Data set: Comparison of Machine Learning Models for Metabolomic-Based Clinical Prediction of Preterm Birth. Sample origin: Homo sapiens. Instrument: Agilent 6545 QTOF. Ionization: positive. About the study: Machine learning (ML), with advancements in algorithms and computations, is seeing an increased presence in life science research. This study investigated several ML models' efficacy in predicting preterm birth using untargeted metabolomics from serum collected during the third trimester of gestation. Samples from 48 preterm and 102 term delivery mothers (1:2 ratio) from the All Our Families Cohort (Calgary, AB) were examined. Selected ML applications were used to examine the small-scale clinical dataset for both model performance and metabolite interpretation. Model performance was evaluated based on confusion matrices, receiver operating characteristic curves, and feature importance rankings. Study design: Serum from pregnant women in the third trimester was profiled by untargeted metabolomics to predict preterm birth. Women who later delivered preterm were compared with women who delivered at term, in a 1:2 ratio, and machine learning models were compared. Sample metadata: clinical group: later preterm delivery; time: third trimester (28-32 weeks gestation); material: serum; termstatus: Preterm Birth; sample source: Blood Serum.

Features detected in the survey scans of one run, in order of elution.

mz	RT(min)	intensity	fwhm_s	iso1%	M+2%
480.824	9.56	6.7e2	11	-	-
209.153	9.56	6.5e2	4	-	-
236.640	9.56	4.1e2	2	-	-
504.304	9.56	3.6e2	5	-	-
622.890	9.57	5.0e2	13	-	-
260.639	9.57	4.3e2	5	-	-
482.323	9.57	1.2e3	5	-	-
200.201	9.57	6.2e2	5	-	-
291.646	9.58	1.2e3	4	30	-
566.320	9.58	1.0e3	5	27	-
450.297	9.60	4.6e2	8	-	-
622.389	9.61	6.7e2	14	-	-
139.987	9.61	3.5e2	14	-	-
458.811	9.62	7.4e2	11	-	-
677.442	9.63	4.6e2	9	-	-
168.578	9.63	3.8e2	3	-	-
321.238	9.63	3.7e2	8	-	-
271.136	9.63	3.6e2	4	-	-
313.096	9.63	8.1e2	4	-	-
311.126	9.63	5.2e2	3	-	-
138.980	9.63	3.9e2	13	-	-
500.273	9.64	1.7e3	4	-	-
359.218	9.64	1.3e3	3	-	-
855.562	9.64	5.3e2	12	-	-
307.223	9.64	4.4e2	24	-	-
285.101	9.64	3.9e2	3	-	-
291.231	9.64	2.1e3	3	24	-
526.298	9.64	2.1e3	6	26	-
453.244	9.64	2.0e3	3	17	-
363.176	9.64	1.0e3	3	-	-
282.623	9.64	5.4e2	3	-	-
335.181	9.64	5.0e2	4	-	-
335.217	9.64	5.0e2	14	-	-
548.274	9.64	4.8e2	3	-	-
284.330	9.64	3.6e2	11	-	-
252.126	9.64	3.5e2	3	-	-
258.623	9.65	1.5e3	4	34	-
179.106	9.65	1.4e3	3	-	-
578.392	9.65	9.0e2	11	-	-
123.044	9.65	7.3e2	3	-	-
605.385	9.65	6.5e2	6	-	-
250.178	9.65	6.0e2	10	-	-
600.375	9.66	1.0e3	12	64	-
436.798	9.66	7.2e2	13	-	-
235.168	9.66	6.2e2	5	-	-
501.276	9.66	5.6e2	4	-	-
428.285	9.67	4.5e2	9	-	-
524.273	9.67	9.8e2	3	-	-
270.623	9.68	7.9e2	3	-	-
572.435	9.68	4.6e2	9	-	-
271.133	9.68	4.1e2	4	-	-
437.299	9.68	4.0e2	11	-	-
578.362	9.68	1.5e3	14	61	-
293.150	9.68	5.6e2	3	-	-
347.217	9.69	1.0e3	5	-	-
70.493	9.69	3.9e2	3	-	-
303.646	9.70	6.1e2	4	-	-
604.290	9.71	1.3e3	5	-	-
590.320	9.71	2.2e3	3	31	-
619.255	9.71	5.5e2	5	-	-
200.201	9.72	1.6e3	4	-	-
621.280	9.72	9.6e2	6	-	-
550.302	9.72	4.4e2	3	-	-
678.294	9.72	3.8e2	3	-	-
563.312	9.72	3.6e2	3	-	-
610.307	9.72	2.3e3	4	-	-
801.984	9.72	1.0e3	2	68	-
605.293	9.72	4.6e2	5	-	-
325.669	9.72	4.5e2	6	-	-
549.297	9.72	3.9e2	3	-	-
287.129	9.73	1.2e3	5	33	-
287.632	9.73	1.0e3	6	38	-
548.298	9.73	6.6e2	3	-	-
271.657	9.73	6.3e2	4	-	-
558.291	9.73	5.7e2	3	-	-
559.295	9.73	4.9e2	3	49	-
798.976	9.73	3.7e2	2	101	-
569.341	9.73	7.4e2	5	-	-
813.986	9.73	5.1e2	1	88	-
281.643	9.73	5.1e2	4	-	-
546.795	9.73	4.9e2	3	87	-
289.631	9.74	1.2e3	5	32	-
551.311	9.74	1.1e3	4	63	-
811.537	9.74	1.1e3	9	-	-
611.310	9.74	5.9e2	4	-	-
300.633	9.74	5.3e2	4	-	-
575.884	9.74	5.1e2	13	-	-
642.245	9.74	4.3e2	5	-	-
417.765	9.75	1.1e3	13	-	-
651.297	9.75	4.5e2	4	-	-
299.218	9.76	6.2e2	5	-	-
368.193	9.77	7.9e2	4	-	-
556.349	9.77	1.6e3	12	67	-
812.540	9.77	4.2e2	8	-	-
255.175	9.78	6.0e2	4	-	-
528.409	9.78	3.6e2	6	-	-
219.195	9.78	1.1e3	4	-	-
339.191	9.78	5.4e2	4	-	-
236.221	9.78	5.1e2	4	-	-
291.192	9.79	8.7e2	6	-	-
